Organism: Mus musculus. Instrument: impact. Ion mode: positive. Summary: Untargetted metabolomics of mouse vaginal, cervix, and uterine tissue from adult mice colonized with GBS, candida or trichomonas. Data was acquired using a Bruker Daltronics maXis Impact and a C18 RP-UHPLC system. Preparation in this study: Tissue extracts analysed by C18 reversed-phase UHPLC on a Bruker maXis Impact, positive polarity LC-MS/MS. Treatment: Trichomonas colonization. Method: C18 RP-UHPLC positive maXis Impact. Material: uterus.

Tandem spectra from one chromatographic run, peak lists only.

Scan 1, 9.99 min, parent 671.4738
226.9511	5;
333.1966	13;
389.2218	9;
390.2254	3;
648.7593	5;
649.0958	5;
649.4285	7;
669.4591	5;
669.9507	4;
671.4736	100

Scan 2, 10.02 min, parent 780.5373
86.0952	6;
146.9802	49;
184.0712	100;
575.4924	19;
576.4958	5;
597.4753	31;
598.4802	12;
721.4642	30;
722.4689	17;
780.5333	52

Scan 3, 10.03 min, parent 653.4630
226.9478	6;
317.2042	12;
337.2616	3;
373.2305	6;
634.0720	3;
634.4260	4;
650.0988	3;
650.4324	5;
651.0707	3;
653.4628	100

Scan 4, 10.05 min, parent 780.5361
86.0944	6;
146.9792	66;
184.0708	100;
575.4934	21;
576.4973	7;
597.4769	34;
598.4807	17;
721.4645	39;
722.4655	16;
780.5366	68

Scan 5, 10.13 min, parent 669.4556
158.9616	9;
226.9482	30;
283.2640	6;
311.2860	4;
333.2017	9;
389.2249	4;
667.4360	4;
669.4560	100

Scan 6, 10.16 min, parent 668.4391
90.9780	5;
158.9628	20;
226.9487	42;
265.9593	6;
666.4450	5;
668.4391	100

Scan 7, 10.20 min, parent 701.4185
90.9763	5;
146.9818	8;
158.9634	14;
184.0707	19;
226.9483	46;
631.4843	7;
698.1154	8;
698.4783	7;
699.5070	14;
701.4186	100

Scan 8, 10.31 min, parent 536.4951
129.9863	9;
158.9596	2;
250.2513	11;
251.2509	3;
262.2491	100;
263.2516	21;
264.2610	4;
280.2589	18;
281.2592	3;
518.4850	2

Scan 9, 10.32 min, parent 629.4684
226.9482	12;
255.2316	20;
269.2446	26;
283.2596	23;
297.2779	12;
373.2310	11;
558.4755	35;
559.4812	14;
626.5599	15;
629.4648	100

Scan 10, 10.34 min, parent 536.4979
129.9864	10;
158.9606	9;
197.9741	5;
250.2551	4;
262.2500	100;
263.2527	15;
265.9578	5;
280.2584	16;
282.2785	4;
518.4881	5

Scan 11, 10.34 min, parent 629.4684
158.9604	9;
226.9469	8;
255.2316	12;
269.2423	12;
283.2583	21;
297.2745	13;
317.2036	24;
558.4777	9;
626.5638	12;
629.4649	100

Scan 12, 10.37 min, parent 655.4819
158.9617	3;
216.9219	2;
226.9477	5;
317.2039	14;
318.2050	3;
373.2297	11;
374.2347	3;
653.4278	7;
653.7567	5;
655.4811	100

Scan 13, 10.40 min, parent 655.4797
158.9628	6;
216.9199	5;
226.9467	12;
317.2063	14;
318.2102	4;
339.2822	3;
373.2303	8;
653.4326	8;
653.7516	4;
655.4814	100

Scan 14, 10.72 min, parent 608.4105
90.9746	3;
129.9856	31;
158.9633	9;
197.9713	7;
200.9500	10;
226.9493	19;
255.2295	10;
265.9585	18;
283.2595	9;
608.4114	100

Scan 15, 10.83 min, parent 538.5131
129.9873	2;
252.2664	12;
256.2610	2;
264.2660	100;
265.2688	21;
266.2723	2;
282.2766	15;
283.2789	4;
520.5033	3;
521.5059	2

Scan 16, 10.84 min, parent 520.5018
252.2696	9;
256.2619	2;
264.2664	100;
265.2699	17;
282.2760	16;
283.2785	4

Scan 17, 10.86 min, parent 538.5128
129.9862	2;
252.2661	13;
253.2701	3;
256.2622	2;
264.2662	100;
265.2690	20;
266.2732	2;
282.2752	16;
283.2784	3;
520.5032	3

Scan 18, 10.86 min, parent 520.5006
81.0686	2;
82.0657	1;
252.2658	14;
264.2661	100;
265.2689	20;
266.2712	2;
282.2766	15;
283.2796	4;
520.4961	3

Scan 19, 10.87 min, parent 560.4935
158.9655	5;
216.9181	4;
218.9153	4;
226.9501	6;
560.4952	100

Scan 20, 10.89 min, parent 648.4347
129.9869	6;
158.9609	11;
226.9503	13;
243.9379	8;
284.2970	6;
630.6057	8;
648.4337	100

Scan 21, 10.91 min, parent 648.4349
129.9867	4;
158.9633	6;
226.9502	15;
243.9361	4;
266.2817	4;
284.2925	5;
630.6173	10;
631.6266	4;
648.4349	100

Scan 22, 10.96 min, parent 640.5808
129.9870	10;
226.9492	6;
255.2307	27;
265.9604	9;
283.2605	100;
284.2666	22;
285.2695	3;
311.2925	27;
312.2970	5;
640.5783	30

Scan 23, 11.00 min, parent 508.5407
129.9855	9;
256.2626	7;
257.2670	4;
490.5294	8;
508.5405	100

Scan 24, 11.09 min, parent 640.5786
129.9870	8;
226.9499	4;
255.2293	31;
256.2348	8;
265.9609	5;
283.2607	100;
284.2651	26;
311.2924	26;
312.2934	6;
640.5796	26

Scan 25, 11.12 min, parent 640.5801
129.9858	3;
226.9507	6;
255.2289	33;
256.2352	7;
265.9590	5;
283.2607	100;
284.2646	21;
311.2917	30;
312.2951	12;
640.5804	35

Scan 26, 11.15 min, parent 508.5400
129.9867	5;
256.2644	11;
270.3120	5;
284.2889	4;
371.1613	4;
490.5336	8;
491.5375	3;
508.5417	100

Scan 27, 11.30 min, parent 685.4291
685.4284	100

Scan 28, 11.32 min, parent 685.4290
685.4291	100

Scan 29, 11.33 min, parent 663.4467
383.1379	7;
439.1985	29;
440.2019	12;
495.2606	100;
496.2643	35;
551.3228	82;
552.3264	32;
607.3865	52;
608.3890	24;
663.4486	16

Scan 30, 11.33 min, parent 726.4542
685.4291	100;
686.4328	49;
687.4366	10;
688.4382	2;
703.4373	1

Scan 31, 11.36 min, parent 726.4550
685.4293	100;
686.4327	50;
687.4350	11;
688.4351	2

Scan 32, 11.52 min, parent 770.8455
90.9771	7;
129.9867	3;
158.9637	16;
226.9505	100;
227.9512	6;
265.9618	10;
294.9366	7;
362.9237	26;
430.9106	19;
727.4634	3

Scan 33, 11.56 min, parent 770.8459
129.9876	3;
158.9641	18;
164.0073	2;
184.0712	2;
226.9503	100;
265.9623	9;
294.9367	10;
362.9239	22;
364.9248	3;
430.9089	15

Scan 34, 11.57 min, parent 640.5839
129.9894	2;
226.9524	3;
255.2314	37;
256.2350	6;
283.2618	100;
284.2658	26;
285.2703	3;
311.2935	29;
312.2959	10;
640.5820	36

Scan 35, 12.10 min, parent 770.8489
158.9647	17;
164.0088	10;
184.0733	11;
226.9514	100;
294.9428	8;
362.9266	25;
430.9118	13;
627.5291	6;
629.4923	7;
727.4615	7
